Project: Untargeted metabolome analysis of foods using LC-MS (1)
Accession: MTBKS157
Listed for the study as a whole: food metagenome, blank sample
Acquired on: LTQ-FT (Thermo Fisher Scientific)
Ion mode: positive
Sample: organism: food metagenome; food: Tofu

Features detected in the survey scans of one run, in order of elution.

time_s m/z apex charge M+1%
3027 1086.372 3.1e4 1 59
3027 1120.586 2.7e4 - -
3027 526.186 2.4e4 - -
3027 913.515 2.3e4 - -
3027 499.157 2.3e4 - -
3027 1077.563 2.2e4 1 57
3027 249.060 2.2e4 - -
3027 483.185 2.1e4 - -
3027 425.180 2.1e4 - -
3027 656.315 2.0e4 2 65
3030 519.241 6.1e4 1 33
3030 1293.614 5.6e4 - -
3033 717.296 9.7e4 1 32
3033 1089.583 6.3e4 - -
3033 536.270 4.9e4 1 26
3033 929.510 3.9e4 1 62
3033 1265.625 3.7e4 - -
3033 501.232 3.7e4 - -
3033 1123.558 3.6e4 1 65
3033 633.311 3.1e4 2 78
3035 415.123 1.4e5 1 21
3035 962.495 5.1e4 3 87
3035 1323.617 2.7e4 - -
3035 1266.608 2.3e4 - -
3035 613.874 2.0e4 - -
3039 857.380 3.8e4 1 43
3039 617.405 3.0e4 1 36
3039 199.988 2.2e4 - -
3039 689.259 2.1e4 - -
3043 959.520 1.1e5 1 49
3043 275.142 5.4e4 - -
3046 604.291 7.6e4 2 62
3046 538.156 4.7e4 1 25
3046 971.487 3.0e4 1 55
3049 591.135 1.6e5 1 27
3049 626.171 1.5e5 1 28
3049 939.495 3.4e4 1 55
3049 989.497 3.4e4 1 63
3049 963.491 3.3e4 - -
3049 963.828 2.6e4 - -
3049 986.007 2.6e4 2 98
3049 1089.553 2.2e4 - -
3049 964.166 1.9e4 - -
3051 1217.597 7.9e4 1 73
3051 609.301 6.0e4 2 76
3054 957.507 6.5e4 1 56
3054 973.501 6.4e4 1 54
3054 695.290 2.2e4 - -
3056 945.510 8.6e4 1 54
3056 811.302 7.6e4 1 47
3058 1061.555 5.6e4 1 59
3059 647.269 2.4e4 - -
3059 696.293 2.1e4 2 67
3063 247.081 7.3e4 - -
3063 685.834 6.6e4 2 71
3063 704.278 3.1e4 2 69
3063 632.315 2.9e4 - -
3066 1299.611 1.6e5 2 137
3066 1251.606 9.6e4 2 153
3066 271.060 4.1e4 1 14
3066 1150.073 3.3e4 - -
3066 1308.622 3.2e4 - -
3066 617.261 3.0e4 - -
3066 843.094 2.8e4 - -
3066 1177.574 2.5e4 - -
3066 1362.653 2.3e4 - -
3066 829.459 2.2e4 - -
3066 1309.116 2.2e4 - -
3066 337.113 2.1e4 - -
3066 962.240 2.0e4 - -
3066 612.644 1.9e4 - -
3068 943.527 1.2e5 - -
3068 1246.091 1.1e5 1 38
3068 1197.586 9.8e4 2 135
3068 937.482 7.1e4 - -
3068 542.272 5.9e4 2 56
3068 1339.651 4.4e4 - -
3068 1099.533 4.0e4 1 58
3068 635.415 4.0e4 1 32
3068 1083.542 3.9e4 1 75
3068 915.808 3.8e4 3 162
3068 1207.598 2.8e4 - -
3068 423.362 2.7e4 - -
3068 441.372 2.2e4 - -
3068 775.430 2.1e4 - -
3068 1254.101 2.0e4 - -
3068 368.191 2.0e4 - -
3068 747.082 1.9e4 - -
3070 1179.581 7.4e4 1 64
3070 661.140 6.9e4 1 40
3070 925.516 4.4e4 1 60
3070 617.404 4.3e4 1 40
3070 550.270 2.7e4 2 61
3070 967.416 2.6e4 - -
3070 961.542 2.6e4 - -
3070 673.767 2.1e4 - -
3070 670.769 1.9e4 - -
3072 561.124 9.8e4 1 23
3072 385.077 2.9e4 - -
3072 1243.586 2.6e4 - -
3074 507.113 6.7e4 1 23
3074 848.394 3.0e4 - -
3074 597.165 2.0e4 - -
3079 631.297 4.6e4 2 66
3079 964.417 2.4e4 - -
3083 1105.549 9.8e4 1 60
3083 913.519 5.2e4 - -
3083 964.653 2.8e4 - -
3083 485.128 2.6e4 - -
3083 815.297 2.4e4 - -
3086 581.223 3.4e4 1 39
3086 1279.616 2.0e4 - -
3086 678.168 1.9e4 - -
3086 1333.616 1.9e4 - -
3088 615.301 3.2e4 1 36
3088 384.214 2.3e4 - -
3088 1005.493 2.3e4 1 54
3088 1254.619 2.0e4 - -
3090 329.123 3.0e4 - -
3090 1279.641 2.2e4 1 72
3090 1163.593 2.0e4 - -
3090 1027.512 1.9e4 - -
3092 632.326 2.0e4 - -
3095 663.266 1.4e5 1 40
3095 937.481 1.3e5 1 50
3095 761.448 3.2e4 - -
3095 1135.552 2.7e4 1 71
3095 1053.532 2.7e4 - -
3095 1277.110 2.6e4 - -
3095 535.263 2.6e4 2 69
3095 1080.548 1.9e4 2 122
3097 1411.647 5.1e4 1 61
3097 395.119 3.4e4 - -
3097 803.314 3.1e4 1 37
3097 1277.627 2.1e4 - -
3099 626.172 5.6e4 - -
3099 716.795 3.2e4 2 83
3099 1141.570 2.4e4 2 139
3104 1338.132 3.9e4 - -
3106 1119.559 1.4e5 1 66
3106 783.453 9.6e4 1 43
3106 1247.609 8.3e4 1 51
3106 560.282 5.1e4 - -
3106 1338.142 4.5e4 1 40
3106 831.440 2.9e4 3 139
3106 1095.542 2.4e4 2 80
3108 669.322 1.4e5 2 55
3108 760.072 3.4e4 3 104
3108 1222.115 3.1e4 - -
3108 1228.600 2.7e4 2 147
3108 1247.150 2.6e4 - -
3110 1139.606 4.4e4 2 108
3112 773.302 8.1e4 1 41
3112 1323.617 2.7e4 1 83
3112 1182.580 2.2e4 2 132
3114 1089.550 1.0e5 1 58
3114 551.278 8.1e4 2 58
3114 1133.576 6.7e4 1 67
3114 1101.548 5.6e4 1 54
3114 957.511 3.0e4 - -
3114 1292.120 2.3e4 1 88
3117 989.498 1.0e5 1 56
3117 911.407 6.0e4 1 54
3117 1295.631 4.5e4 1 82
3117 631.207 2.0e4 - -
3117 394.244 2.0e4 - -
3117 1085.563 1.9e4 - -
3119 1083.541 8.5e4 1 59
3119 735.325 3.4e4 2 91
3121 775.427 2.5e4 - -
3121 1004.575 2.2e4 - -
3123 698.325 1.3e5 2 74
3123 575.289 3.8e4 2 48
3123 1346.629 3.4e4 - -
3123 1345.647 3.0e4 1 100
3123 1149.562 2.4e4 - -
3123 750.199 2.0e4 - -
3126 1357.652 4.1e4 - -
3126 1395.642 3.7e4 1 71
3126 562.951 2.7e4 - -
3126 517.715 2.2e4 - -
3126 686.829 2.0e4 - -
3126 519.210 1.9e4 - -
3128 704.279 9.8e4 2 67
3128 685.833 8.7e4 2 69
3128 1362.150 8.4e4 2 145
3128 420.150 8.1e4 - -
3128 1077.551 6.5e4 1 72
3128 696.291 6.4e4 2 62
3128 920.744 4.4e4 3 167
3128 1375.168 3.2e4 1 68
3128 288.107 2.7e4 - -
3128 915.754 2.5e4 - -
3128 247.081 2.5e4 - -
3128 612.643 2.3e4 - -
3128 962.235 2.1e4 - -
3128 688.309 2.0e4 2 69
3132 415.123 1.2e5 1 22
3132 668.314 7.6e4 2 68
3132 1017.524 3.2e4 - -
3132 727.278 3.1e4 2 91
3132 920.729 2.9e4 3 249
3132 611.303 2.7e4 - -
3132 614.738 2.7e4 - -
3135 1331.608 9.1e4 1 52
3135 1299.895 7.8e4 - -
3135 976.175 7.8e4 - -
3135 1342.616 5.0e4 2 150
3135 961.166 4.9e4 - -
3135 1134.568 4.8e4 1 89
3135 695.320 4.5e4 - -
3135 1331.122 3.6e4 - -
3140 1307.629 1.3e5 1 64
3140 913.519 1.0e5 1 45
3140 960.912 5.6e4 - -
3140 783.451 3.0e4 1 45
3140 960.168 2.5e4 - -
3144 1090.552 2.7e4 - -
3144 779.457 1.9e4 - -
3150 475.124 1.2e5 1 22
3150 609.301 3.7e4 2 56
3152 1265.585 2.5e4 - -
3152 1217.594 2.3e4 - -
3155 813.466 3.1e4 - -
3160 667.808 5.2e4 - -
3160 632.324 1.9e4 - -
3162 1279.634 6.0e4 1 65
3162 659.235 2.8e4 - -
3164 769.360 3.7e4 - -
3164 943.525 2.3e4 - -
3168 1395.647 1.4e5 1 80
3168 1215.582 7.2e4 1 69
3168 608.293 6.3e4 2 63
3168 706.836 6.1e4 2 62
3168 1366.645 4.2e4 1 107
3168 1053.531 4.1e4 1 70
3168 937.484 3.4e4 1 46
3168 247.081 3.4e4 - -
3168 1368.146 2.9e4 - -
3168 1023.484 2.7e4 - -
3168 1276.610 2.4e4 2 126
3172 1338.140 1.6e5 2 222
3172 1091.565 1.2e5 1 59
3172 641.223 9.7e4 1 35
3172 379.123 7.8e4 1 16
3172 537.125 4.0e4 1 29
3172 1340.651 3.9e4 - -
3172 929.511 3.7e4 1 48
3172 696.280 2.9e4 2 74
3172 768.349 2.5e4 2 94
3172 420.150 2.4e4 - -
3172 633.400 2.4e4 1 43
3172 1323.136 2.0e4 2 190
3174 1191.583 4.7e4 1 63
3174 1029.532 3.3e4 1 51
3174 1324.631 2.7e4 1 37
3174 1331.133 2.7e4 - -
3174 690.328 2.0e4 2 56
3178 550.270 1.1e5 2 63
3178 662.315 9.4e4 2 68
3178 1099.532 8.6e4 1 62
3178 945.506 8.4e4 1 54
3178 577.228 6.7e4 1 30
3178 645.312 4.0e4 2 67
3178 695.218 2.8e4 - -
3182 1061.555 1.1e5 1 57
3182 783.453 3.3e4 1 52
3182 1003.195 2.8e4 - -
3182 596.292 2.1e4 - -
3182 843.440 2.1e4 - -
3184 1295.631 4.6e4 1 67
3184 1331.599 3.9e4 1 59
3184 695.322 2.2e4 - -
3186 1075.571 8.7e4 1 62
3186 1411.646 7.1e4 1 69
3186 756.284 2.8e4 2 57
3186 1003.439 2.0e4 - -
3188 1123.555 3.5e4 1 56
3190 1207.576 1.3e5 1 61
3190 841.954 4.6e4 2 90
3190 700.348 4.1e4 2 86
3190 605.113 2.0e4 - -
3192 973.501 9.0e4 1 64
3192 1297.618 4.4e4 1 69
3192 931.806 2.7e4 3 168
3194 859.303 5.6e4 1 43
3196 989.496 6.1e4 1 48
3196 1069.522 3.2e4 1 68
3196 535.264 2.2e4 2 48
3199 961.509 4.6e4 - -
3202 625.296 8.6e4 2 64
3202 969.300 3.1e4 - -
3202 463.144 2.5e4 - -
3202 1453.666 2.4e4 - -
3202 735.841 2.1e4 2 50
3204 421.134 6.8e4 1 20
3208 1293.639 7.8e4 1 82
3208 943.528 3.5e4 1 45
3208 1337.633 3.4e4 1 73
3210 1294.103 6.9e4 - -
3210 1279.629 5.6e4 1 73
3210 515.155 4.1e4 1 31
3210 915.496 3.9e4 1 50
3210 570.069 3.7e4 1 39
3210 663.279 2.2e4 - -
3210 962.234 1.9e4 - -
3210 941.511 1.8e4 - -
3213 507.113 4.2e4 1 29
3213 551.277 3.3e4 2 61
3213 585.773 2.2e4 2 65
3213 614.270 2.0e4 - -
3215 1192.080 9.7e4 - -
3215 247.081 2.9e4 - -
3215 1150.588 2.8e4 - -
3215 593.759 2.8e4 2 67
3218 959.521 1.4e5 1 49
3218 677.319 2.7e4 2 61
3218 1107.568 2.7e4 1 55
3220 1105.548 5.2e4 1 69
3222 1249.620 4.9e4 1 59
3225 631.276 9.1e4 1 37
3225 727.353 6.0e4 1 42
3225 550.271 3.2e4 2 67
3225 1099.529 3.1e4 1 80
3229 676.313 2.0e4 2 77
3232 596.294 3.4e4 - -
3232 1247.615 3.3e4 1 65
3232 647.272 2.8e4 - -
3232 1199.592 2.5e4 2 135
3232 665.284 2.0e4 - -
3232 648.276 2.0e4 - -
3235 1307.628 7.6e4 1 76
3235 489.103 2.5e4 1 27
3235 883.470 2.2e4 - -
3237 929.512 1.2e5 1 53
3237 659.232 3.3e4 1 35
3237 1029.529 3.0e4 1 55
3237 691.319 2.6e4 2 53
3239 654.316 1.6e5 2 59
3239 1141.572 2.4e4 2 114
3239 379.123 2.3e4 - -
3241 1289.620 8.6e4 1 65
3241 479.255 3.2e4 - -
3243 1061.524 3.5e4 1 71
3243 1084.285 2.9e4 - -
3243 1084.038 1.9e4 2 135
3246 477.139 2.2e4 - -
3246 1283.637 2.0e4 1 79
3249 599.249 5.0e4 1 40
3249 681.260 2.3e4 1 42
3252 617.260 6.8e4 1 35
3252 625.295 2.1e4 2 73
3254 957.507 9.5e4 1 53
3256 1045.522 1.3e5 1 56
3257 1161.573 1.4e5 1 62
3257 644.302 2.5e4 2 70
3257 633.291 2.1e4 1 42
3257 581.790 1.9e4 2 38
3257 1069.528 1.8e4 - -
3259 915.497 1.2e5 1 52
3259 783.452 1.0e5 1 46
3259 1379.652 3.6e4 1 78
3262 1135.562 2.5e4 1 71
3262 1177.567 2.1e4 - -
3265 647.272 1.1e5 1 38
3265 593.261 2.2e4 - -
3268 1176.578 2.1e4 2 115
3274 379.123 1.2e5 1 15
3274 739.318 4.1e4 1 32
3274 623.254 3.8e4 2 57
3274 420.150 3.1e4 - -
3274 1200.089 2.5e4 2 135
3274 646.256 2.4e4 - -
3274 677.322 1.9e4 2 120
3278 1133.576 9.9e4 2 118
3278 916.467 3.3e4 - -
3278 1143.098 3.0e4 - -
3278 587.289 2.0e4 - -
3278 604.806 1.9e4 2 69
3281 1061.554 7.2e4 1 61
3281 1259.610 2.7e4 - -
3284 971.486 8.2e4 1 49
3284 1076.048 6.2e4 - -
3284 765.370 6.1e4 1 44
3287 1235.607 1.1e5 2 128
3287 1233.591 3.0e4 - -
3287 1302.637 2.7e4 - -
3287 750.202 2.1e4 - -
3287 1244.114 2.0e4 - -
3290 1398.653 9.2e4 - -
3290 1045.525 7.1e4 1 65
3290 949.741 4.2e4 - -
3290 717.299 3.6e4 2 105
3290 462.161 2.4e4 - -
3290 699.833 2.0e4 - -
3290 1120.586 1.9e4 - -
3293 307.102 6.3e4 - -
3296 1187.605 3.2e4 - -
3296 1073.555 2.8e4 - -
3296 1170.603 1.9e4 - -
